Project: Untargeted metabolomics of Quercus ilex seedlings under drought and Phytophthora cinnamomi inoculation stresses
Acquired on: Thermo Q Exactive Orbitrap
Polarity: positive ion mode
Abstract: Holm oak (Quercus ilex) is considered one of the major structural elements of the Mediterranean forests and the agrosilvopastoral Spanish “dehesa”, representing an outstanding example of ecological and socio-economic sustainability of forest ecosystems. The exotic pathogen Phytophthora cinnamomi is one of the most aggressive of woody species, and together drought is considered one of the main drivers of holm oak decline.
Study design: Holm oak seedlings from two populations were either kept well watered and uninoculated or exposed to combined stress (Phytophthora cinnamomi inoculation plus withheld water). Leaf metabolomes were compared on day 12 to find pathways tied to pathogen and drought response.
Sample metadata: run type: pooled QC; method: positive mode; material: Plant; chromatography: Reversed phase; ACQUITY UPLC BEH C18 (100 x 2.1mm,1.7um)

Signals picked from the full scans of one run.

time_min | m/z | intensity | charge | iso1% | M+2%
3.26 | 211.1300 | 2.5e6 | - | - | -
3.26 | 188.1641 | 2.2e6 | 1 | 11 | -
3.26 | 107.0853 | 1.1e6 | - | - | -
3.27 | 167.0700 | 9.0e5 | - | - | -
3.29 | 247.0596 | 1.5e6 | 1 | 16 | -
3.29 | 227.1248 | 1.5e6 | - | - | -
3.29 | 578.1397 | 1.5e6 | 2 | 54 | -
3.29 | 157.0831 | 1.5e6 | - | - | -
3.30 | 196.0026 | 4.7e6 | - | - | -
3.30 | 361.1099 | 2.7e6 | 1 | 13 | -
3.30 | 169.1220 | 1.7e6 | 1 | 11 | -
3.30 | 185.0777 | 1.5e6 | - | - | -
3.30 | 356.1544 | 1.1e6 | - | - | -
3.33 | 889.1935 | 8.7e5 | 1 | 51 | -
3.35 | 136.9894 | 4.8e6 | - | - | -
3.35 | 251.0885 | 3.9e6 | 1 | 11 | -
3.35 | 333.1151 | 1.8e6 | 1 | 13 | 17
3.35 | 437.1070 | 1.4e6 | 1 | 21 | -
3.35 | 229.1067 | 1.2e6 | - | - | -
3.35 | 178.1335 | 1.2e6 | - | - | -
3.35 | 127.1115 | 1.0e6 | - | - | -
3.35 | 211.0962 | 1.0e6 | - | - | -
3.35 | 328.1596 | 9.7e5 | - | - | -
3.37 | 144.0805 | 4.8e6 | - | - | -
3.37 | 243.0860 | 2.8e6 | 1 | 10 | -
3.37 | 161.1070 | 1.2e6 | - | - | -
3.38 | 311.1596 | 2.5e6 | 1 | 17 | -
3.38 | 391.1016 | 1.2e6 | 1 | 22 | -
3.38 | 265.0677 | 1.1e6 | - | - | -
3.41 | 149.0119 | 4.0e6 | - | - | -
3.41 | 722.1725 | 9.1e5 | 2 | 80 | -
3.41 | 209.1532 | 8.8e5 | - | - | -
3.42 | 136.0731 | 3.3e6 | - | - | -
3.42 | 377.1411 | 1.9e6 | 1 | 14 | -
3.42 | 373.1826 | 1.2e6 | - | - | -
3.42 | 83.0853 | 1.0e6 | - | - | -
3.42 | 140.0703 | 1.0e6 | - | - | -
3.42 | 368.2273 | 9.9e5 | - | - | -
3.44 | 495.1674 | 5.0e6 | 1 | 21 | -
3.44 | 324.1049 | 4.9e6 | 1 | 14 | -
3.44 | 307.1679 | 3.1e6 | - | - | -
3.44 | 593.1278 | 1.9e6 | 1 | 37 | -
3.44 | 421.1671 | 1.5e6 | - | - | -
3.44 | 427.1202 | 1.3e6 | - | - | -
3.44 | 158.0809 | 1.2e6 | - | - | -
3.44 | 406.1335 | 1.1e6 | - | - | -
3.44 | 421.1121 | 9.4e5 | - | - | -
3.45 | 374.1437 | 6.1e6 | 1 | 16 | -
3.45 | 281.0989 | 2.0e6 | - | - | -
3.45 | 347.1807 | 1.9e6 | - | - | -
3.45 | 211.0572 | 1.7e6 | - | - | -
3.45 | 146.0597 | 1.4e6 | - | - | -
3.45 | 411.0890 | 9.7e5 | - | - | -
3.45 | 725.1703 | 9.3e5 | - | - | -
3.46 | 408.0495 | 1.7e6 | 1 | 22 | -
3.46 | 102.0911 | 1.3e6 | - | - | -
3.46 | 200.0915 | 9.8e5 | - | - | -
3.48 | 121.0645 | 3.2e6 | - | - | -
3.48 | 402.1541 | 1.4e6 | - | - | -
3.48 | 317.1020 | 1.3e6 | - | - | -
3.48 | 151.1114 | 1.2e6 | - | - | -
3.48 | 548.2121 | 1.0e6 | 1 | 23 | -
3.48 | 347.1305 | 1.0e6 | - | - | -
3.49 | 311.0520 | 9.1e6 | 1 | 16 | -
3.49 | 391.0103 | 7.8e6 | 1 | 20 | 7
3.49 | 165.0543 | 6.0e6 | 1 | 12 | -
3.49 | 258.1695 | 6.0e6 | 1 | 18 | -
3.49 | 579.1488 | 4.2e6 | 1 | 36 | -
3.49 | 273.0753 | 4.2e6 | 1 | 17 | -
3.49 | 153.0543 | 3.9e6 | 1 | 10 | -
3.49 | 137.0595 | 3.0e6 | 1 | 9 | -
3.49 | 72.7703 | 2.7e6 | - | - | -
3.49 | 634.0756 | 2.7e6 | 1 | 38 | -
3.49 | 455.0983 | 2.5e6 | 2 | 45 | -
3.49 | 681.0892 | 2.5e6 | 1 | 42 | -
3.49 | 507.1676 | 1.7e6 | - | - | -
3.49 | 603.1459 | 1.6e6 | 1 | 37 | -
3.49 | 151.0386 | 1.5e6 | - | - | -
3.49 | 235.0934 | 1.5e6 | - | - | -
3.49 | 600.1376 | 1.4e6 | - | - | -
3.49 | 135.0437 | 1.4e6 | - | - | -
3.49 | 503.1904 | 1.3e6 | - | - | -
3.49 | 375.0377 | 1.3e6 | - | - | -
3.49 | 581.1655 | 1.2e6 | 1 | 35 | -
3.49 | 207.0648 | 1.2e6 | - | - | -
3.49 | 357.1068 | 1.1e6 | - | - | -
3.49 | 359.1302 | 1.1e6 | - | - | -
3.49 | 293.5138 | 9.1e5 | - | - | -
3.49 | 288.6871 | 9.1e5 | - | - | -
3.49 | 293.4423 | 9.1e5 | - | - | -
3.49 | 329.0424 | 9.0e5 | - | - | -
3.50 | 391.1567 | 2.8e6 | 1 | 19 | -
3.50 | 156.1016 | 2.3e6 | - | - | -
3.50 | 423.0363 | 2.0e6 | - | - | -
3.50 | 119.0489 | 1.6e6 | - | - | -
3.50 | 336.1435 | 1.5e6 | - | - | -
3.50 | 354.1170 | 9.3e5 | - | - | -
3.52 | 361.0885 | 3.9e6 | 1 | 17 | -
3.52 | 384.1644 | 2.4e6 | - | - | -
3.52 | 674.2219 | 2.1e6 | 1 | 43 | -
3.52 | 629.1854 | 2.0e6 | 1 | 31 | -
3.52 | 169.1219 | 1.6e6 | - | - | -
3.52 | 157.0493 | 1.6e6 | - | - | -
3.52 | 187.1325 | 1.1e6 | - | - | -
3.53 | 465.1570 | 9.6e6 | 1 | 20 | -
3.53 | 193.0704 | 7.2e6 | 1 | 9 | -
3.53 | 318.1543 | 5.1e6 | 1 | 14 | -
3.53 | 179.0699 | 3.1e6 | - | - | -
3.53 | 227.1248 | 2.3e6 | - | - | -
3.53 | 323.1095 | 1.9e6 | - | - | -
3.53 | 346.1852 | 1.5e6 | - | - | -
3.53 | 460.2017 | 1.1e6 | - | - | -
3.53 | 285.0939 | 1.0e6 | - | - | -
3.53 | 453.1386 | 9.2e5 | - | - | -
3.54 | 331.1019 | 2.6e6 | 1 | 16 | -
3.54 | 137.0707 | 1.5e6 | - | - | -
3.54 | 239.1484 | 1.3e6 | - | - | -
3.54 | 470.2012 | 9.5e5 | - | - | -
3.56 | 261.1305 | 1.6e6 | - | - | -
3.56 | 203.1274 | 1.1e6 | - | - | -
3.57 | 415.1203 | 9.1e5 | - | - | -
3.58 | 141.9584 | 9.4e6 | - | - | -
3.58 | 163.0750 | 1.8e6 | 1 | 14 | -
3.58 | 102.9700 | 1.6e6 | - | - | -
3.58 | 177.9920 | 1.5e6 | - | - | -
3.58 | 131.0489 | 1.0e6 | - | - | -
3.60 | 127.9791 | 3.5e6 | - | - | -
3.60 | 395.1440 | 2.2e6 | 1 | 20 | -
3.60 | 361.1098 | 1.9e6 | - | - | -
3.60 | 213.0754 | 1.6e6 | - | - | -
3.60 | 227.0910 | 1.3e6 | - | - | -
3.62 | 548.1754 | 1.2e6 | 1 | 28 | -
3.62 | 435.1466 | 8.9e5 | - | - | -
3.64 | 563.1539 | 7.6e6 | 1 | 35 | 7
3.64 | 581.1644 | 4.0e6 | 1 | 31 | 7
3.64 | 213.1119 | 3.2e6 | 1 | 12 | -
3.64 | 325.1252 | 1.3e6 | - | - | -
3.64 | 258.1696 | 9.5e5 | - | - | -
3.65 | 189.0518 | 1.9e6 | - | - | -
3.65 | 315.0705 | 1.4e6 | - | - | -
3.65 | 427.1567 | 1.3e6 | - | - | -
3.67 | 167.0700 | 7.1e6 | 1 | 10 | -
3.68 | 442.1491 | 1.3e6 | - | - | -
3.68 | 207.0624 | 1.2e6 | - | - | -
3.69 | 357.2853 | 3.2e6 | 1 | 19 | -
3.69 | 151.1115 | 1.3e6 | - | - | -
3.69 | 389.1411 | 1.2e6 | - | - | -
3.69 | 227.1247 | 1.1e6 | - | - | -
3.69 | 302.1229 | 9.5e5 | - | - | -
3.71 | 169.0492 | 3.6e6 | 1 | 9 | -
3.71 | 595.1437 | 3.3e6 | 1 | 32 | -
3.71 | 429.2087 | 2.6e6 | 1 | 23 | -
3.71 | 305.0651 | 2.1e6 | 1 | 17 | -
3.71 | 115.0752 | 1.4e6 | - | - | -
3.71 | 165.0907 | 1.2e6 | - | - | -
3.71 | 209.1143 | 9.5e5 | - | - | -
3.71 | 133.1009 | 9.2e5 | - | - | -
3.72 | 281.1468 | 2.5e6 | - | - | -
3.72 | 259.1648 | 2.3e6 | - | - | -
3.72 | 375.1068 | 1.6e6 | 1 | 17 | -
3.72 | 162.9887 | 9.4e5 | - | - | -
3.72 | 185.1172 | 9.4e5 | - | - | -
3.73 | 347.1307 | 8.2e6 | 1 | 14 | -
3.73 | 227.0910 | 3.5e6 | - | - | -
3.73 | 342.1753 | 3.0e6 | - | - | -
3.73 | 243.1699 | 2.7e6 | 1 | 13 | -
3.73 | 265.1518 | 1.9e6 | 1 | 13 | -
3.75 | 221.0781 | 7.4e6 | 1 | 12 | -
3.75 | 199.0963 | 5.7e6 | - | - | -
3.75 | 420.1494 | 4.9e6 | 1 | 19 | -
3.75 | 425.1046 | 3.3e6 | 1 | 15 | -
3.75 | 209.0806 | 3.3e6 | - | - | -
3.75 | 244.1540 | 2.4e6 | - | - | -
3.75 | 107.0489 | 2.1e6 | - | - | -
3.75 | 385.1122 | 2.0e6 | - | - | -
3.75 | 883.2065 | 1.3e6 | 1 | 66 | 18
3.75 | 351.1045 | 9.1e5 | - | - | -
3.76 | 154.0860 | 2.0e6 | - | - | -
3.76 | 162.0546 | 1.5e6 | - | - | -
3.76 | 346.1490 | 1.5e6 | - | - | -
3.76 | 441.1359 | 9.7e5 | - | - | -
3.77 | 304.1387 | 7.6e6 | 1 | 14 | -
3.77 | 137.0595 | 4.3e6 | 1 | 8 | -
3.77 | 326.1205 | 3.1e6 | 1 | 16 | -
3.77 | 294.1784 | 2.4e6 | - | - | -
3.77 | 262.2009 | 2.0e6 | - | - | -
3.77 | 272.1964 | 1.9e6 | - | - | -
3.77 | 303.1223 | 1.6e6 | - | - | -
3.77 | 601.1307 | 1.3e6 | 1 | 30 | -
3.77 | 321.1651 | 1.1e6 | - | - | -
3.77 | 230.9348 | 1.1e6 | - | - | -
3.77 | 593.1280 | 9.7e5 | 1 | 29 | -
3.80 | 507.1101 | 6.4e6 | 1 | 23 | -
3.80 | 479.1727 | 5.6e6 | 1 | 21 | -
3.80 | 136.9894 | 5.4e6 | - | - | -
3.80 | 281.1491 | 2.6e6 | 1 | 16 | -
3.80 | 502.1547 | 2.5e6 | - | - | -
3.80 | 391.1568 | 2.5e6 | 1 | 17 | -
3.80 | 485.1281 | 2.0e6 | - | - | -
3.80 | 457.1908 | 1.2e6 | - | - | -
